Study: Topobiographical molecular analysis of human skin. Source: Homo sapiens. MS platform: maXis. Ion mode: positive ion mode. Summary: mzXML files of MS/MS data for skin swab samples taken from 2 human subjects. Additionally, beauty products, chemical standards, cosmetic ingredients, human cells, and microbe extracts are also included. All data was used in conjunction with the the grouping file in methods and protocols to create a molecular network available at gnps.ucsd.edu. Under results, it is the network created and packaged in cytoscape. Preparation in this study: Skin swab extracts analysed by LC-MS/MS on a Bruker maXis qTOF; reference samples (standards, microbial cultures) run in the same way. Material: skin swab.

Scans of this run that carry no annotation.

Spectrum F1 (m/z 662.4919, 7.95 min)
<141.1093, 5> <227.1302, 6> <309.2107, 7> <365.1333, 8> <455.3130, 5> <629.4880, 5>
<658.5379, 11> <659.5303, 11> <660.4493, 8> <662.4865, 100>

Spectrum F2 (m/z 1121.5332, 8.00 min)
<177.0889, 20> <183.1010, 11> <185.1053, 10> <201.1111, 12> <545.2295, 11> <745.3368, 14>
<746.3359, 11> <1117.5802, 16> <1119.6816, 11> <1121.5312, 100>

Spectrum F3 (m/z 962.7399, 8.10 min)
<125.0973, 3> <173.1504, 7> <231.1900, 4> <245.1881, 3> <289.2345, 7> <505.3422, 5>
<945.7130, 5> <946.6954, 3> <960.6343, 3> <962.7333, 100>

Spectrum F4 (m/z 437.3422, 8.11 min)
<105.0681, 5> <133.0993, 8> <147.1163, 5> <187.1474, 5> <195.1228, 11> <234.1333, 5>
<251.1387, 5> <419.3680, 8> <435.3218, 6> <437.3392, 100>

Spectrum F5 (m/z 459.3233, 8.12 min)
<109.0628, 12> <175.9726, 6> <269.2489, 6> <415.3503, 6> <427.3542, 10> <429.2705, 11>
<445.3655, 11> <456.3471, 7> <457.3683, 11> <459.3221, 100>

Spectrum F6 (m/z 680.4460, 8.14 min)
<143.0835, 12> <175.1324, 14> <177.1086, 12> <337.1015, 50> <365.1336, 100> <366.1355, 28>
<635.4631, 13> <661.3671, 13> <665.4689, 20> <680.4391, 93>

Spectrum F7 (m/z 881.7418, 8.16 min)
<145.0139, 10> <287.2385, 13> <401.3304, 11> <441.3728, 100> <442.3728, 36> <443.3751, 10>
<451.3392, 13> <571.3241, 13> <866.5905, 10> <878.6696, 17>

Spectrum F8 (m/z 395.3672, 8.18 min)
<131.0890, 12> <133.0986, 24> <145.1012, 28> <195.1194, 19> <215.1793, 29> <231.2019, 17>
<233.2231, 13> <393.2194, 15> <393.3482, 19> <395.3661, 100>

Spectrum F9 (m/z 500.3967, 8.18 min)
<95.0480, 11> <149.0979, 8> <167.1083, 9> <199.1321, 8> <209.1166, 18> <465.3557, 100>
<466.3600, 38> <467.3712, 12> <481.3896, 8> <483.3720, 9>

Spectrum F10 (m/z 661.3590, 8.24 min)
<125.0951, 10> <221.1374, 10> <309.2773, 8> <401.2924, 8> <439.3965, 10> <493.3365, 14>
<541.4076, 14> <583.5016, 10> <657.4693, 9> <661.3550, 100>

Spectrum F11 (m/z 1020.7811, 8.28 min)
<115.1088, 7> <143.0693, 8> <173.1477, 10> <231.1935, 9> <316.2320, 8> <462.2171, 7>
<610.8777, 7> <750.8540, 7> <1018.6780, 9> <1020.7759, 100>

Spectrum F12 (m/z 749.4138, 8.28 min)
<115.1132, 10> <233.1671, 11> <298.7382, 14> <327.7547, 14> <365.1310, 9> <629.4559, 29>
<630.4680, 18> <631.4819, 10> <747.4825, 19> <749.4091, 100>

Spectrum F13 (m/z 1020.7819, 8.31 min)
<115.1097, 4> <173.1528, 9> <217.1377, 2> <231.1930, 3> <241.0837, 2> <289.2372, 5>
<347.2769, 3> <374.7169, 2> <1004.7632, 3> <1020.7772, 100>

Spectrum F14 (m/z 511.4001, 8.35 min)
<173.1524, 17> <241.1886, 10> <273.2009, 10> <280.1953, 9> <313.2689, 9> <347.2824, 11>
<486.8137, 14> <508.3741, 12> <509.3763, 15> <511.3978, 100>

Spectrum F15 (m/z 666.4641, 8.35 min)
<104.9885, 10> <105.0313, 15> <141.1093, 9> <315.2919, 13> <366.1457, 15> <524.3811, 9>
<599.4291, 13> <663.4832, 32> <664.4753, 28> <666.4661, 100>

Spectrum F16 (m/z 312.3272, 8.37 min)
<149.0569, 34> <159.1170, 7> <205.1528, 6> <225.0900, 6> <281.0846, 6> <310.1345, 6>
<310.1674, 5> <312.3248, 100>

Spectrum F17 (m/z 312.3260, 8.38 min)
<105.0272, 5> <125.0995, 5> <125.1351, 6> <149.0607, 26> <153.0836, 8> <164.8862, 5>
<167.1405, 6> <210.1895, 5> <310.1239, 6> <312.3234, 100>

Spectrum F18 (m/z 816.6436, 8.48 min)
<273.1720, 9> <309.1875, 11> <365.1349, 14> <453.4155, 10> <799.6096, 16> <800.6085, 14>
<813.5236, 12> <813.5874, 15> <814.6319, 11> <816.6429, 100>

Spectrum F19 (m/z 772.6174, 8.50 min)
<121.0436, 7> <125.1018, 7> <133.0838, 19> <175.0877, 7> <189.1631, 7> <365.1349, 15>
<427.3778, 9> <755.5944, 18> <769.5249, 7> <772.6108, 100>

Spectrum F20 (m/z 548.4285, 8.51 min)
<173.1517, 24> <269.7164, 10> <277.2173, 13> <295.2261, 38> <539.9116, 100> <540.4140, 38>
<540.9124, 24> <542.3881, 18> <542.8860, 15> <548.4241, 61>

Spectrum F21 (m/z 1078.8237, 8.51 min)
<115.1093, 2> <117.0874, 3> <175.1356, 2> <231.1947, 4> <291.2139, 2> <347.2751, 3>
<463.3641, 2> <1062.7789, 2> <1075.6886, 2> <1078.8185, 100>

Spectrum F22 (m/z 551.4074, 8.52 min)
<173.1514, 40> <277.2139, 37> <295.2245, 73> <539.9088, 49> <540.4153, 54> <542.3883, 46>
<542.8893, 37> <548.4291, 87> <548.9269, 53> <551.4068, 100>

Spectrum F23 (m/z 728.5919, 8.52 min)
<177.1059, 6> <227.1336, 10> <338.1038, 5> <429.3875, 6> <453.2458, 5> <483.3638, 6>
<570.4770, 13> <711.5610, 24> <726.5309, 6> <728.5859, 100>

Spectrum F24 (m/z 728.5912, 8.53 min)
<163.1104, 11> <209.1120, 12> <227.1273, 19> <249.1025, 11> <453.2441, 16> <483.3655, 12>
<521.3840, 19> <711.5563, 27> <726.5146, 13> <728.5852, 100>

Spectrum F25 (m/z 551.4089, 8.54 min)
<117.0904, 31> <231.1957, 26> <295.2195, 28> <539.9114, 69> <540.4123, 46> <542.8930, 33>
<548.4257, 51> <548.9272, 57> <549.4241, 30> <551.4042, 100>

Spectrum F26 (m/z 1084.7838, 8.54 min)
<207.1281, 5> <269.1837, 6> <363.1352, 5> <410.3114, 6> <536.3219, 5> <1079.7432, 6>
<1080.1417, 6> <1080.8333, 26> <1081.8323, 12> <1084.7758, 100>

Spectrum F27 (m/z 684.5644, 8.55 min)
<133.0850, 8> <177.1089, 9> <221.1369, 6> <265.1648, 5> <341.3377, 6> <367.1337, 5>
<385.3676, 5> <667.5307, 35> <668.5360, 19> <684.5617, 100>

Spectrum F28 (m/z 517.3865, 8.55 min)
<105.0354, 6> <123.1128, 5> <177.0907, 21> <209.1244, 5> <291.1936, 5> <337.3036, 5>
<342.3025, 7> <397.1888, 5> <482.3834, 5> <517.3846, 100>

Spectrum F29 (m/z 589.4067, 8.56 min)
<93.9715, 8> <151.1539, 8> <153.0960, 9> <173.1516, 9> <311.1823, 9> <325.1609, 9>
<333.1651, 12> <365.1346, 9> <586.4291, 9> <589.4005, 100>

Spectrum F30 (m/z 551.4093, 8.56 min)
<175.1350, 17> <293.1714, 15> <539.9123, 24> <540.9142, 21> <542.3896, 15> <548.4210, 29>
<548.4996, 17> <548.9252, 38> <549.4283, 20> <551.4031, 100>

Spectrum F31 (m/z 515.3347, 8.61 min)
<105.0700, 11> <119.0873, 12> <147.1115, 10> <177.0868, 24> <221.1502, 16> <240.1757, 14>
<479.4101, 15> <481.4071, 14> <513.4025, 20> <515.3333, 100>

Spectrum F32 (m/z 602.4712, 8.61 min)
<137.1324, 56> <147.1115, 42> <177.0927, 40> <272.1963, 47> <294.2208, 49> <295.2755, 44>
<339.1903, 42> <345.2293, 40> <365.1374, 100> <598.5620, 51>

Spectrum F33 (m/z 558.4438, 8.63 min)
<145.0977, 9> <151.0464, 8> <151.1514, 9> <187.1124, 9> <221.1403, 11> <240.2356, 9>
<255.2291, 9> <310.1975, 9> <556.4523, 29> <558.4448, 100>

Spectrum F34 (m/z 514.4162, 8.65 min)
<95.0442, 8> <163.1117, 9> <177.0885, 14> <185.1351, 9> <193.1252, 11> <237.1486, 8>
<295.2960, 11> <299.2690, 14> <479.4156, 14> <514.4156, 100>

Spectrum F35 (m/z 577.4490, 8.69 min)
<117.0889, 10> <173.1538, 12> <269.7161, 8> <337.1011, 10> <568.9309, 48> <569.4327, 15>
<569.9396, 16> <571.4081, 9> <571.9099, 18> <577.4460, 100>

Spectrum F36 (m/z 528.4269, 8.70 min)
<109.1003, 7> <149.0951, 8> <191.1049, 8> <209.1167, 12> <227.1290, 11> <493.3866, 100>
<494.3906, 24> <495.3952, 7> <511.3997, 7> <526.4061, 8>

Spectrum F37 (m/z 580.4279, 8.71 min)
<115.1093, 22> <173.1516, 26> <568.9307, 48> <569.4348, 44> <569.9339, 23> <571.4106, 28>
<577.4457, 51> <577.9462, 100> <578.4526, 30> <580.4257, 78>

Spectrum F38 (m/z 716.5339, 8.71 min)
<227.1266, 60> <262.2518, 62> <397.2169, 48> <511.4010, 31> <534.4860, 57> <535.4894, 36>
<681.4874, 32> <696.5395, 100> <697.5411, 56> <716.5258, 33>

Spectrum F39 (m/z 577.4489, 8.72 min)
<115.1101, 7> <173.1530, 13> <269.7175, 9> <298.7369, 5> <568.9326, 55> <569.4337, 26>
<569.9412, 18> <571.4145, 9> <571.9095, 6> <577.4461, 100>

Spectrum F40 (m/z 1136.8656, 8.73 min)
<115.1119, 8> <117.0632, 9> <117.0898, 13> <173.1539, 9> <223.0901, 8> <235.1812, 9>
<579.4460, 8> <624.7388, 8> <986.8131, 9> <1136.8623, 100>

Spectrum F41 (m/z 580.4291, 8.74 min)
<173.1522, 22> <231.1931, 13> <568.9321, 30> <569.4365, 28> <571.4066, 17> <571.9158, 12>
<577.4442, 66> <577.9472, 68> <578.4490, 41> <580.4249, 100>

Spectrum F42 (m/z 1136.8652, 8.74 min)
<120.0831, 6> <289.2394, 7> <309.2816, 8> <415.0532, 6> <677.9852, 6> <689.4532, 6>
<702.8873, 7> <780.3937, 6> <1120.8303, 6> <1136.8616, 100>

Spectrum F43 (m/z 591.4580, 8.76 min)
<137.0929, 16> <173.0967, 11> <309.3215, 12> <335.2168, 35> <336.2222, 14> <571.4151, 12>
<588.4213, 20> <589.4072, 25> <589.4420, 17> <591.4564, 100>

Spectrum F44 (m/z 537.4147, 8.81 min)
<110.0722, 7> <145.0834, 8> <191.1013, 10> <223.1079, 8> <255.1526, 12> <255.2260, 8>
<477.3460, 8> <520.3873, 8> <535.3878, 18> <537.4114, 100>

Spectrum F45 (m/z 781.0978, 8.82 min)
<115.1109, 35> <173.1532, 27> <337.1090, 25> <365.1346, 58> <366.1398, 19> <471.3014, 18>
<768.5930, 19> <777.5444, 23> <779.5446, 18> <781.0962, 100>

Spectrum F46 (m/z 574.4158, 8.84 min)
<227.1279, 34> <245.1354, 21> <277.2119, 14> <317.1057, 18> <317.1758, 24> <319.1832, 17>
<369.3318, 20> <395.3655, 13> <539.4291, 36> <574.4140, 100>

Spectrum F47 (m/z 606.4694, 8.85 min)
<115.1085, 16> <257.2245, 10> <298.7348, 11> <327.7587, 13> <365.1362, 12> <597.9522, 24>
<598.4500, 13> <598.9520, 23> <604.4302, 9> <606.4684, 100>

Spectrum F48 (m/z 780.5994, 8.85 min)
<111.0778, 12> <115.1094, 14> <173.1506, 13> <175.1311, 14> <255.2362, 18> <365.1340, 26>
<420.2783, 12> <777.5735, 22> <778.5076, 13> <780.5939, 100>

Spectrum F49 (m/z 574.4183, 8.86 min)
<91.0516, 13> <227.2018, 14> <265.2514, 12> <295.2188, 13> <317.1703, 46> <319.1767, 16>
<489.4407, 13> <537.4033, 13> <538.5206, 11> <574.4118, 100>

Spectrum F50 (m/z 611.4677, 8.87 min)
<115.1091, 7> <123.1151, 5> <173.1520, 7> <214.1551, 6> <277.2139, 8> <295.2285, 11>
<423.3610, 100> <424.3628, 30> <425.3679, 10> <609.4371, 5>

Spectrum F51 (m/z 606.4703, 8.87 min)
<117.0893, 12> <173.1507, 19> <231.1888, 16> <289.2318, 11> <299.2381, 12> <423.3613, 19>
<597.9487, 31> <598.4578, 22> <603.4259, 11> <606.4638, 100>

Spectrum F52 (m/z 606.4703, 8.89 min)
<115.1109, 8> <117.0899, 8> <173.1517, 10> <327.7682, 6> <423.3600, 11> <597.9530, 24>
<598.4543, 18> <598.9570, 8> <600.9304, 5> <606.4681, 100>

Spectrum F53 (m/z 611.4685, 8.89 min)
<115.1105, 9> <173.1525, 7> <214.1540, 17> <243.1726, 15> <295.2246, 9> <301.2166, 8>
<423.3611, 100> <424.3648, 40> <608.9413, 14> <609.4473, 11>

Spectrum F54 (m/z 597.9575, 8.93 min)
<155.1044, 29> <173.1506, 74> <174.1526, 29> <231.1990, 39> <269.7173, 28> <298.7403, 27>
<317.1740, 40> <345.1999, 28> <595.4561, 31> <597.9511, 100>

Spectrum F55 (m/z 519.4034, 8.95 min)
<177.0897, 9> <233.1117, 20> <383.2471, 4> <517.3835, 100> <519.3996, 16>

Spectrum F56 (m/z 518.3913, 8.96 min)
<91.0535, 11> <105.0344, 10> <159.1169, 10> <171.0155, 11> <177.0899, 18> <179.1517, 12>
<233.1112, 60> <234.1228, 21> <366.1332, 11> <518.3896, 100>

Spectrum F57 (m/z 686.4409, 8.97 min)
<101.0597, 13> <121.0654, 11> <193.1846, 11> <204.1431, 11> <206.1335, 12> <223.1285, 12>
<321.2391, 15> <361.2282, 13> <553.3197, 12> <686.4382, 100>

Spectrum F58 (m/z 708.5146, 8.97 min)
<201.1713, 8> <233.1647, 10> <365.1342, 100> <366.1354, 29> <439.2025, 25> <663.4536, 20>
<664.4532, 17> <705.4922, 9> <706.6165, 8> <708.5078, 14>

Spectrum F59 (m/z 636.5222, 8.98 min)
<189.1105, 15> <395.3661, 81> <396.3671, 23> <397.3721, 10> <413.3729, 100> <414.3798, 37>
<583.4706, 40> <601.4829, 11> <633.4448, 13> <636.5215, 10>

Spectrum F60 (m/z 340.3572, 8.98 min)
<105.0321, 33> <135.1235, 5> <146.1004, 5> <163.0751, 43> <187.1449, 7> <205.0132, 5>
<327.0673, 5> <338.1058, 44> <340.3561, 100>

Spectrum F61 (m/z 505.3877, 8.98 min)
<129.0844, 4> <141.1140, 4> <187.1341, 6> <217.0850, 4> <316.1504, 5> <467.4074, 5>
<488.2975, 5> <503.3629, 5> <503.4069, 5> <505.3850, 100>

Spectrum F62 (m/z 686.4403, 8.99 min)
<135.1166, 16> <305.2069, 15> <329.0911, 19> <345.1797, 18> <409.2569, 14> <665.4620, 27>
<666.4630, 27> <683.5535, 16> <684.4915, 15> <686.4351, 100>

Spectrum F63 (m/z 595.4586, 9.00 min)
<183.1002, 11> <184.1021, 18> <213.1137, 12> <277.1761, 18> <295.1895, 41> <296.1983, 13>
<313.2030, 13> <593.4365, 15> <593.9285, 13> <595.4519, 100>

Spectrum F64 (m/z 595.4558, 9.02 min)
<123.1151, 12> <183.1011, 13> <277.1786, 13> <279.1894, 12> <293.1692, 15> <295.1916, 19>
<313.1982, 13> <563.4335, 15> <592.4632, 11> <595.4520, 100>

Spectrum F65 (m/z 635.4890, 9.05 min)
<117.0913, 21> <173.1512, 16> <283.2634, 12> <593.4514, 9> <617.4474, 10> <626.9739, 14>
<632.5923, 10> <633.4308, 21> <633.5005, 14> <635.4845, 100>

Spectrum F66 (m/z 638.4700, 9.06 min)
<117.0902, 13> <173.1517, 32> <365.2434, 12> <617.4537, 17> <618.4485, 13> <626.9780, 18>
<635.4873, 100> <635.9884, 71> <636.4872, 39> <638.4689, 63>

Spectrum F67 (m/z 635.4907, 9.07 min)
<115.1109, 5> <173.1525, 10> <283.2603, 7> <626.9731, 20> <627.4711, 18> <627.9721, 5>
<629.4645, 8> <633.4178, 9> <633.4542, 5> <635.4874, 100>

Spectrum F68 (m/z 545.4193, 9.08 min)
<97.0648, 4> <109.0089, 5> <132.0925, 4> <137.0905, 4> <141.1068, 6> <153.0838, 6>
<261.1448, 11> <317.1483, 5> <543.3703, 6> <545.4144, 100>

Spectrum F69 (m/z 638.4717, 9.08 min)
<117.0906, 11> <173.1508, 24> <626.9686, 33> <627.4764, 24> <627.9730, 13> <629.4561, 15>
<635.4885, 90> <635.9890, 100> <636.4885, 59> <638.4683, 89>

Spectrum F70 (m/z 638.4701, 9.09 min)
<115.1100, 11> <173.1523, 21> <626.9741, 29> <627.4758, 18> <627.9752, 10> <629.4487, 10>
<635.4890, 100> <635.9885, 92> <636.4918, 41> <638.4675, 92>

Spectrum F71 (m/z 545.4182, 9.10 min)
<175.1299, 9> <199.1394, 10> <222.1616, 8> <261.1399, 15> <291.1971, 8> <430.9547, 10>
<493.4119, 9> <508.4023, 8> <543.3605, 20> <545.4157, 100>

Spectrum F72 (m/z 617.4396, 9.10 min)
<117.0918, 14> <137.1022, 10> <227.1665, 11> <233.1718, 10> <579.4508, 12> <581.4310, 10>
<581.4761, 18> <615.4232, 35> <615.5737, 10> <617.4383, 100>

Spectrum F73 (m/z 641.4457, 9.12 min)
<173.1509, 5> <272.1955, 4> <411.3627, 6> <629.9554, 5> <637.9674, 69> <638.4680, 100>
<638.9714, 40> <639.4684, 9> <641.4481, 28>

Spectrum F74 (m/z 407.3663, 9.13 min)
<95.0855, 15> <123.1147, 23> <159.1141, 16> <177.1635, 15> <189.1654, 30> <203.1792, 80>
<204.1809, 24> <217.1922, 29> <251.0423, 20> <407.3657, 100>

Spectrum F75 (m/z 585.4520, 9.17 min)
<135.1167, 5> <157.1071, 6> <293.2097, 11> <294.2120, 5> <295.1907, 11> <397.3441, 7>
<411.3593, 100> <412.3624, 20> <567.4337, 5> <582.4512, 6>

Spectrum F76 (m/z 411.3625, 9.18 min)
<93.0679, 7> <129.0687, 7> <135.0820, 6> <177.0886, 40> <195.1014, 7> <211.1419, 7>
<273.2603, 7> <395.3644, 10> <408.3688, 11> <411.3607, 100>

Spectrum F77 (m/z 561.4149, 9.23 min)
<173.1334, 9> <197.1343, 7> <213.1226, 7> <287.2043, 8> <337.1068, 8> <521.4177, 8>
<544.5124, 9> <559.3873, 8> <559.4219, 20> <561.4092, 100>

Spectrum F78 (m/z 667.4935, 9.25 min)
<117.0917, 15> <173.1542, 11> <298.7373, 13> <365.1294, 16> <621.4158, 11> <656.9828, 12>
<664.5106, 100> <665.0123, 89> <665.5096, 45> <667.4853, 66>

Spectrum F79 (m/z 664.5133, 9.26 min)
<173.1531, 10> <321.1298, 6> <365.1306, 9> <655.9922, 11> <656.5014, 8> <661.4518, 14>
<661.4966, 6> <662.4506, 6> <662.4907, 6> <664.5073, 100>

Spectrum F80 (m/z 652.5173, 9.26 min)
<223.1334, 23> <267.1580, 22> <297.1670, 27> <337.1046, 100> <338.1088, 29> <361.2367, 86>
<379.2489, 53> <401.2234, 17> <411.3578, 56> <652.5165, 63>

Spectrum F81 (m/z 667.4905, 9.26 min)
<117.0911, 13> <173.1521, 14> <298.7397, 12> <655.9929, 21> <656.4946, 12> <658.9733, 13>
<664.5074, 94> <665.0106, 100> <665.5093, 47> <667.4901, 89>

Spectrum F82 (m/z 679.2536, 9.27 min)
<283.2621, 14> <337.1036, 45> <338.1012, 15> <345.2369, 11> <365.1348, 100> <367.1317, 10>
<379.2417, 11> <676.6105, 8> <677.4823, 9> <677.6112, 6>

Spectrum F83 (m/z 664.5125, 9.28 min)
<115.1104, 11> <117.0911, 4> <173.1525, 10> <655.9930, 5> <656.4976, 16> <657.0052, 5>
<658.4655, 4> <661.4913, 6> <662.4670, 5> <664.5103, 100>

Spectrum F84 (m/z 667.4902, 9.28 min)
<173.1526, 16> <301.2193, 13> <655.9921, 14> <656.4998, 25> <657.0009, 10> <658.4722, 12>
<664.5081, 100> <665.0102, 66> <665.5120, 43> <667.4880, 78>

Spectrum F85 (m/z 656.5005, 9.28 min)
<233.1801, 11> <401.2281, 21> <402.2261, 15> <411.3621, 100> <412.3625, 27> <413.3597, 14>
<653.4991, 18> <653.5274, 13> <654.5085, 15> <656.4962, 31>

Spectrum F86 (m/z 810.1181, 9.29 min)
<116.1130, 14> <173.1531, 24> <233.1756, 20> <283.2616, 49> <365.1349, 39> <507.3633, 15>
<806.5534, 13> <807.5428, 13> <808.4979, 13> <810.1125, 100>

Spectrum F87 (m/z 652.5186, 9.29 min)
<107.0841, 16> <109.1002, 19> <173.1534, 16> <267.1574, 17> <337.1021, 100> <338.1046, 21>
<379.2466, 18> <380.2550, 16> <411.3615, 61> <412.3583, 18>

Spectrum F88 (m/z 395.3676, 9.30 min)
<133.1008, 10> <145.1019, 17> <159.1171, 16> <161.1311, 11> <177.0919, 10> <195.1208, 13>
<199.1538, 10> <325.2879, 11> <378.3339, 11> <395.3667, 100>

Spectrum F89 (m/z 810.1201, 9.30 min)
<173.1557, 20> <283.2622, 85> <284.2646, 29> <365.1368, 38> <366.1502, 17> <371.2428, 17>
<794.5712, 17> <806.6188, 24> <808.5627, 26> <810.1168, 100>

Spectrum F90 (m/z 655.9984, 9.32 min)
<173.1527, 35> <231.1956, 23> <298.7375, 28> <361.2390, 27> <379.2467, 32> <401.2264, 100>
<402.2331, 22> <652.5145, 23> <653.5013, 24> <655.9995, 53>

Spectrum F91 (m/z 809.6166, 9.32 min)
<115.1096, 7> <117.0893, 13> <173.1532, 15> <283.2609, 31> <337.1037, 12> <365.1344, 51>
<366.1383, 13> <499.3355, 34> <807.5796, 6> <809.6112, 100>

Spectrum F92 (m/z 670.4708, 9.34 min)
<173.1514, 7> <658.4786, 6> <666.9855, 64> <667.4890, 100> <667.9890, 66> <668.4898, 15>
<670.4668, 28>

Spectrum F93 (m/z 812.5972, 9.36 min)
<115.1091, 24> <173.1523, 17> <283.2603, 36> <284.2636, 16> <499.3380, 60> <500.3495, 19>
<809.6130, 83> <810.1171, 100> <810.6140, 91> <812.5895, 81>

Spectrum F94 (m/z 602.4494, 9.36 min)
<107.0488, 5> <253.2103, 4> <317.1714, 14> <318.1706, 4> <411.3599, 100> <412.3650, 55>
<413.3697, 17> <602.4404, 26>

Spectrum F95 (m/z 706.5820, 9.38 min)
<233.1810, 6> <323.2930, 6> <365.1357, 100> <366.1360, 22> <367.1357, 8> <643.4366, 9>
<645.4375, 6> <689.5503, 8> <704.5106, 11> <706.5749, 13>

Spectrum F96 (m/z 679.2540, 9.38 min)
<183.0968, 7> <233.1770, 13> <283.2616, 11> <337.1021, 42> <338.1092, 12> <365.1348, 100>
<366.1399, 29> <371.2694, 6> <676.5028, 6> <677.4330, 10>

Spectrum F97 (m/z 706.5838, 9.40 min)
<105.0326, 6> <117.0934, 6> <233.1745, 12> <323.2946, 10> <365.1344, 100> <366.1356, 17>
<367.1274, 7> <689.5472, 8> <703.5155, 6> <706.5779, 12>

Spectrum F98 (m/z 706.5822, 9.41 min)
<175.1300, 10> <233.1721, 5> <261.1050, 7> <309.2771, 8> <323.2914, 8> <365.1343, 100>
<366.1360, 20> <703.5302, 6> <704.5066, 9> <706.5803, 20>

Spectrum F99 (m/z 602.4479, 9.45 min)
<117.0891, 8> <148.0658, 8> <261.1183, 12> <317.1735, 42> <318.1730, 17> <319.1880, 8>
<365.1360, 22> <599.4251, 11> <600.4340, 15> <602.4474, 100>

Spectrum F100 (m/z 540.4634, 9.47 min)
<107.0830, 6> <113.0592, 7> <133.0948, 8> <175.1089, 7> <193.1222, 26> <194.1233, 8>
<211.1318, 100> <212.1327, 26> <250.2548, 10> <522.4858, 13>
